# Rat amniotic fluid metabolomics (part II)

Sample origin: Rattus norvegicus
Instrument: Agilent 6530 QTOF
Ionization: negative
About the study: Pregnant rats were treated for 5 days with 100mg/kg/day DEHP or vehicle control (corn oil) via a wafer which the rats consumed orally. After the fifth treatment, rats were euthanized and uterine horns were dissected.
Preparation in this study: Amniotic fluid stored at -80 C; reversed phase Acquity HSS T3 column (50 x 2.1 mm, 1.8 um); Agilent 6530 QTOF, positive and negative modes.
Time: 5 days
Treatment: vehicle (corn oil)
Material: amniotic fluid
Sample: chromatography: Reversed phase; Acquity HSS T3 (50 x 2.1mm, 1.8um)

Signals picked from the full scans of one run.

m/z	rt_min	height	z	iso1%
212.020	0.62	1.4e3	-	-
75.010	0.63	4.2e3	-	-
108.902	0.63	1.5e3	-	-
168.857	0.63	1.3e3	-	-
252.945	0.64	4.2e3	-	-
117.020	0.64	3.1e3	-	-
368.865	0.64	2.4e3	-	-
631.706	0.64	2.2e3	-	-
369.117	0.65	4.5e3	-	-
161.009	0.65	3.8e3	-	-
161.044	0.65	3.7e3	-	-
425.083	0.65	3.5e3	-	-
220.082	0.65	3.2e3	-	-
479.122	0.65	2.9e3	-	-
283.070	0.65	2.7e3	-	-
447.062	0.65	2.0e3	-	-
164.975	0.65	1.9e3	-	-
956.977	0.65	1.7e3	-	-
424.015	0.65	1.3e3	-	-
231.052	0.66	4.5e3	-	-
162.978	0.66	4.3e3	-	-
126.020	0.66	4.3e3	-	-
597.098	0.66	4.1e3	-	-
103.004	0.66	3.4e3	-	-
287.053	0.66	3.2e3	-	-
632.206	0.66	2.8e3	-	-
599.098	0.66	2.8e3	-	-
188.104	0.66	2.6e3	-	-
134.894	0.66	2.5e3	-	-
701.193	0.66	2.5e3	-	-
177.040	0.66	2.1e3	-	-
290.088	0.66	1.8e3	-	-
673.230	0.66	1.7e3	-	-
220.935	0.66	1.7e3	-	-
169.024	0.66	1.7e3	-	-
307.939	0.66	1.5e3	-	-
655.057	0.66	1.5e3	-	-
160.061	0.66	1.4e3	-	-
276.834	0.66	8.9e2	-	-
176.994	0.67	2.2e3	-	-
302.013	0.68	3.4e3	-	-
267.073	0.68	3.3e3	-	-
382.723	0.68	2.0e3	-	-
127.041	0.68	1.9e3	-	-
128.036	0.68	1.4e3	-	-
142.994	0.68	4.6e3	-	-
260.884	0.68	4.1e3	-	-
122.985	0.68	3.6e3	-	-
340.872	0.68	2.4e3	-	-
204.921	0.69	3.9e3	-	-
957.967	0.69	3.2e3	-	-
231.999	0.69	2.0e3	-	-
447.987	0.69	1.5e3	-	-
57.036	0.69	1.4e3	-	-
194.026	0.69	9.8e2	-	-
424.829	0.69	9.4e2	-	-
301.021	0.70	4.2e3	-	-
193.816	0.70	4.0e3	-	-
446.833	0.70	3.8e3	-	-
198.808	0.70	2.6e3	-	-
197.019	0.70	1.9e3	-	-
470.821	0.70	1.6e3	-	-
644.690	0.70	1.1e3	-	-
193.814	0.71	4.6e3	-	-
381.005	0.71	4.2e3	-	-
389.036	0.71	3.7e3	-	-
408.859	0.71	3.2e3	-	-
468.816	0.71	3.1e3	-	-
410.855	0.71	3.1e3	-	-
279.908	0.71	3.1e3	-	-
466.820	0.71	2.7e3	-	-
404.023	0.71	2.6e3	-	-
351.864	0.71	2.6e3	-	-
586.891	0.71	2.2e3	-	-
429.000	0.71	2.2e3	-	-
526.772	0.71	2.2e3	-	-
644.848	0.71	2.1e3	-	-
350.900	0.71	1.9e3	-	-
522.925	0.71	1.9e3	-	-
426.012	0.71	1.8e3	-	-
388.048	0.71	1.7e3	-	-
450.995	0.71	1.5e3	-	-
524.777	0.71	1.4e3	-	-
685.989	0.71	1.2e3	-	-
504.792	0.71	1.1e3	-	-
118.997	0.71	9.2e2	-	-
444.835	0.72	3.0e3	-	-
353.860	0.72	2.3e3	-	-
474.030	0.72	1.8e3	-	-
496.009	0.72	1.4e3	-	-
371.019	0.72	1.3e3	-	-
546.949	0.72	1.2e3	-	-
369.010	0.72	1.1e3	-	-
590.912	0.72	9.1e2	-	-
315.887	0.73	3.3e3	-	-
324.979	0.73	2.2e3	-	-
528.776	0.73	1.5e3	-	-
412.878	0.73	1.2e3	-	-
339.966	0.73	1.1e3	-	-
642.689	0.73	9.2e2	-	-
282.006	0.73	3.3e3	-	-
194.987	0.73	1.7e3	-	-
153.867	0.73	1.0e3	-	-
382.718	0.73	9.8e2	-	-
218.031	0.74	1.8e3	-	-
151.006	0.74	9.8e2	-	-
220.814	0.75	3.2e3	-	-
218.817	0.75	3.1e3	-	-
184.020	0.75	2.8e3	-	-
205.839	0.75	2.5e3	-	-
207.836	0.75	1.8e3	-	-
102.956	0.75	1.7e3	-	-
222.810	0.75	1.1e3	-	-
294.813	0.75	1.0e3	-	-
284.844	0.75	1.0e3	-	-
115.934	0.75	1.0e3	-	-
160.025	0.75	1.0e3	-	-
160.959	0.75	9.8e2	-	-
186.978	0.75	9.1e2	-	-
206.002	0.76	3.3e3	-	-
154.913	0.76	3.2e3	-	-
234.858	0.76	1.7e3	-	-
88.983	0.76	1.3e3	-	-
286.845	0.76	9.4e2	-	-
225.059	0.77	2.9e3	-	-
57.976	0.77	2.7e3	-	-
236.855	0.77	1.3e3	-	-
292.819	0.77	1.0e3	-	-
215.885	0.78	4.4e3	-	-
223.973	0.78	3.1e3	-	-
103.003	0.78	1.7e3	-	-
125.872	0.78	8.9e2	-	-
214.967	0.78	1.9e3	-	-
143.031	0.78	1.6e3	-	-
256.980	0.78	1.6e3	-	-
225.970	0.78	1.0e3	-	-
371.009	0.79	4.6e3	-	-
267.069	0.79	4.3e3	-	-
328.106	0.79	4.0e3	-	-
278.031	0.79	3.3e3	-	-
318.954	0.79	3.1e3	-	-
326.988	0.79	3.0e3	-	-
281.037	0.79	2.7e3	-	-
209.020	0.79	2.5e3	-	-
245.031	0.79	2.3e3	-	-
122.024	0.79	1.8e3	-	-
247.088	0.79	1.7e3	-	-
162.966	0.79	1.6e3	-	-
231.047	0.79	1.5e3	-	-
230.960	0.79	1.1e3	-	-
483.020	0.79	1.0e3	-	-
329.102	0.79	9.6e2	-	-
303.032	0.80	4.3e3	-	-
320.983	0.80	3.0e3	-	-
333.094	0.80	2.9e3	-	-
252.979	0.80	2.8e3	-	-
425.064	0.80	2.2e3	-	-
247.042	0.80	2.1e3	-	-
285.080	0.80	2.1e3	-	-
254.980	0.80	2.0e3	-	-
229.043	0.80	1.0e3	-	-
231.961	0.81	2.6e3	-	-
357.974	0.81	1.4e3	-	-
134.044	0.81	1.4e3	-	-
412.017	0.81	1.3e3	-	-
419.045	0.81	1.3e3	-	-
355.964	0.82	2.2e3	-	-
299.066	0.82	1.4e3	-	-
464.072	0.82	1.3e3	-	-
673.232	0.82	1.1e3	-	-
414.029	0.82	1.1e3	-	-
300.007	0.83	3.4e3	-	-
286.055	0.83	3.0e3	-	-
196.025	0.83	2.6e3	-	-
410.021	0.83	2.2e3	-	-
444.997	0.83	2.1e3	-	-
359.995	0.83	2.0e3	-	-
364.024	0.83	1.8e3	-	-
295.988	0.83	1.6e3	-	-
420.050	0.83	1.5e3	-	-
332.964	0.83	1.4e3	-	-
421.987	0.83	1.3e3	-	-
405.011	0.83	1.2e3	-	-
284.042	0.83	9.0e2	-	-
291.990	0.83	8.9e2	-	-
342.044	0.83	4.1e3	1	20
488.044	0.83	4.1e3	-	-
399.010	0.83	3.6e3	-	-
449.029	0.83	3.3e3	-	-
288.879	0.83	3.2e3	-	-
290.875	0.83	2.9e3	-	-
347.052	0.83	2.3e3	-	-
546.002	0.83	2.2e3	-	-
129.141	0.83	1.8e3	-	-
452.939	0.83	1.8e3	-	-
451.035	0.83	1.3e3	-	-
385.052	0.83	1.2e3	-	-
353.060	0.83	1.2e3	-	-
195.812	0.83	1.1e3	-	-
603.970	0.83	9.6e2	-	-
